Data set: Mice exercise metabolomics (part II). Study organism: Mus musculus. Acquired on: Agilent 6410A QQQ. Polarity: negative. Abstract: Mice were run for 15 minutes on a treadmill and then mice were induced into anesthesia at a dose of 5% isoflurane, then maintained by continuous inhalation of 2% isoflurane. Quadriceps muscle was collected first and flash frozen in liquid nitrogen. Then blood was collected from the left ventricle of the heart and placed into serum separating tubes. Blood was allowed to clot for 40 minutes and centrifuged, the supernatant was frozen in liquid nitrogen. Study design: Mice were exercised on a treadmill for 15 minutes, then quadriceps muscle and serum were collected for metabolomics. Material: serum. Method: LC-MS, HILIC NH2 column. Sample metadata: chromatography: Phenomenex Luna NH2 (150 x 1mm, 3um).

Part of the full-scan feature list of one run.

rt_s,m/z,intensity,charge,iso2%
1190,257.928,1.7e3,-,-
1190,219.851,1.2e3,-,-
1190,290.911,9.2e2,-,-
1190,171.144,8.6e2,-,-
1190,442.870,8.1e2,-,-
1190,212.936,7.4e2,-,-
1191,249.043,1.2e3,-,-
1192,440.874,1.3e3,-,-
1192,332.919,1.1e3,-,-
1192,276.935,1.1e3,-,-
1193,310.906,2.1e3,-,-
1193,214.919,1.7e3,-,-
1194,501.266,9.4e2,-,-
1195,311.913,1.7e3,-,-
1195,325.021,8.6e2,-,-
1196,219.847,9.4e2,-,-
1196,195.035,6.8e2,-,-
1197,285.100,8.3e2,-,-
1198,261.061,1.3e3,-,-
1198,313.911,1.2e3,-,-
1199,461.273,8.8e2,-,-
1200,160.845,1.9e3,-,-
1200,257.822,1.4e3,-,-
1200,397.867,9.1e2,-,-
1200,221.844,7.8e2,-,-
1200,164.839,6.9e2,-,-
1200,356.998,6.7e2,-,-
1201,360.966,8.8e2,-,-
1201,414.877,7.0e2,-,-
1202,366.890,1.8e3,-,-
1202,173.961,1.7e3,-,-
1202,293.893,7.8e2,-,-
1202,488.283,6.8e2,-,-
1203,372.974,1.4e3,-,-
1203,366.993,1.0e3,-,-
1203,344.003,9.7e2,-,-
1203,235.184,7.5e2,-,-
1204,255.824,1.5e3,-,-
1204,338.898,1.2e3,-,-
1204,365.891,8.0e2,-,-
1205,162.841,1.6e3,-,-
1205,461.276,9.4e2,-,-
1206,176.048,1.2e3,-,-
1207,214.917,1.8e3,-,-
1207,352.860,8.1e2,-,-
1207,256.237,7.0e2,-,-
1208,380.907,8.1e2,-,-
1209,289.912,1.0e3,-,-
1209,212.935,6.7e2,-,-
1210,370.869,8.2e2,-,-
1211,174.957,1.5e3,-,-
1211,518.851,6.7e2,-,-
1212,160.844,1.7e3,-,-
1212,337.902,1.6e3,-,-
1212,440.876,1.3e3,-,-
1212,274.883,1.2e3,-,-
1213,297.825,1.6e3,-,-
1214,211.936,9.6e2,-,-
1214,444.245,8.5e2,-,-
1215,199.807,1.2e3,-,-
1215,209.066,6.7e2,-,-
1216,337.899,1.6e3,-,-
1216,261.059,1.0e3,-,-
1216,208.072,6.9e2,-,-
1217,283.266,1.8e3,-,-
1217,157.127,1.4e3,-,-
1217,198.957,1.1e3,-,-
1217,260.921,9.2e2,-,-
1217,395.868,7.1e2,-,-
1219,404.556,1.1e3,-,-
1219,464.002,9.8e2,-,-
1219,285.103,8.6e2,-,-
1219,329.925,7.0e2,-,-
1220,194.910,2.0e3,-,-
1220,173.964,1.8e3,-,-
1220,474.845,1.4e3,-,-
1220,398.870,8.2e2,-,-
1222,272.887,1.9e3,-,-
1223,155.949,8.3e2,-,-
1223,294.995,8.0e2,-,-
1223,488.285,7.3e2,-,-
1224,162.842,1.6e3,-,-
1224,214.920,1.5e3,-,-
1224,143.110,9.2e2,-,-
1224,395.873,8.8e2,-,-
1224,261.063,8.1e2,-,-
1224,211.940,7.5e2,-,-
1225,195.816,2.0e3,-,-
1225,335.903,1.6e3,-,-
1225,160.847,1.5e3,-,-
1225,332.922,1.1e3,-,-
1225,219.847,1.0e3,-,-
1225,115.079,7.5e2,-,-
1226,337.905,1.6e3,-,-
1226,257.821,1.3e3,-,-
1227,314.908,2.0e3,-,-
1227,214.916,1.7e3,-,-
1227,366.890,1.7e3,-,-
1227,157.124,1.6e3,-,-
1227,249.039,1.5e3,-,-
1227,332.917,1.3e3,-,-
1227,199.807,1.1e3,-,-
1227,176.047,1.0e3,-,-
1227,260.923,9.6e2,-,-
1228,196.907,1.4e3,-,-
1228,235.186,7.9e2,-,-
1229,487.285,2.2e3,-,-
1229,195.810,2.1e3,-,-
1229,160.843,1.6e3,-,-
1229,255.823,1.3e3,-,-
1229,397.865,9.0e2,-,-
1229,211.933,7.8e2,-,-
1230,257.926,1.8e3,-,-
1230,433.298,1.0e3,-,-
1230,477.266,1.0e3,-,-
1230,325.020,6.8e2,-,-
1231,461.276,8.6e2,-,-
1231,331.921,7.0e2,-,-
1234,173.965,1.5e3,-,-
1234,59.020,7.6e2,-,-
1237,155.954,9.5e2,-,-
1239,287.915,2.3e3,-,-
1239,518.850,7.7e2,-,-
1240,248.975,1.7e3,-,-
1240,503.280,1.6e3,-,-
1240,198.960,1.0e3,-,-
1240,449.290,6.6e2,-,-
1241,487.285,1.9e3,-,-
1241,255.829,1.3e3,-,-
1241,134.900,1.0e3,-,-
1241,156.950,7.3e2,-,-
1242,310.905,2.1e3,-,-
1242,314.909,1.9e3,-,-
1242,338.900,1.4e3,-,-
1242,197.041,8.8e2,-,-
1242,397.870,8.5e2,-,-
1242,352.860,8.2e2,-,-
1243,197.811,2.0e3,-,-
1243,116.966,6.7e2,-,-
1243,193.057,6.7e2,-,-
1244,136.939,2.3e3,-,-
1244,257.822,1.3e3,-,-
1244,208.074,8.7e2,-,-
1245,191.023,1.7e3,-,-
1245,214.918,1.6e3,-,-
1245,366.892,1.6e3,-,-
1245,157.125,1.4e3,-,-
1245,332.921,1.3e3,-,-
1245,433.296,1.1e3,-,-
1245,143.112,9.9e2,-,-
1246,174.958,1.6e3,-,-
1246,160.846,1.5e3,-,-
1246,256.238,8.2e2,-,-
1246,477.268,7.5e2,-,-
1247,199.809,9.8e2,-,-
1249,196.906,1.4e3,-,-
1249,489.281,1.3e3,-,-
1249,380.906,9.7e2,-,-
1249,414.874,9.1e2,-,-
1250,214.916,1.7e3,-,-
1250,257.925,1.5e3,-,-
1250,474.845,1.4e3,-,-
1250,191.020,1.4e3,-,-
1250,276.934,1.1e3,-,-
1250,155.948,7.6e2,-,-
1250,578.822,7.2e2,-,-
1252,366.888,1.6e3,-,-
1252,115.079,1.0e3,-,-
1252,501.267,8.7e2,-,-
1252,235.181,6.6e2,-,-
1253,160.843,1.7e3,-,-
1253,257.819,1.5e3,-,-
1253,372.972,1.1e3,-,-
1254,335.798,6.6e2,-,-
1255,192.072,6.6e2,-,-
1256,194.914,1.6e3,-,-
1256,115.083,7.2e2,-,-
1257,335.905,1.7e3,-,-
1257,289.914,1.2e3,-,-
1258,299.822,1.5e3,-,-
1258,257.824,1.3e3,-,-
1259,337.900,1.8e3,-,-
1259,162.843,1.8e3,-,-
1259,331.922,8.1e2,-,-
1260,257.820,1.2e3,-,-
1260,260.921,1.1e3,-,-
1260,197.041,9.6e2,-,-
1260,274.883,8.8e2,-,-
1260,209.066,7.0e2,-,-
1261,160.848,1.7e3,-,-
1261,157.126,1.4e3,-,-
1261,518.855,1.1e3,-,-
1262,314.906,1.7e3,-,-
1262,255.825,1.3e3,-,-
1262,268.902,9.8e2,-,-
1262,397.866,9.3e2,-,-
1263,433.297,8.8e2,-,-
1263,350.861,7.0e2,-,-
1264,274.888,9.0e2,-,-
1264,325.024,7.5e2,-,-
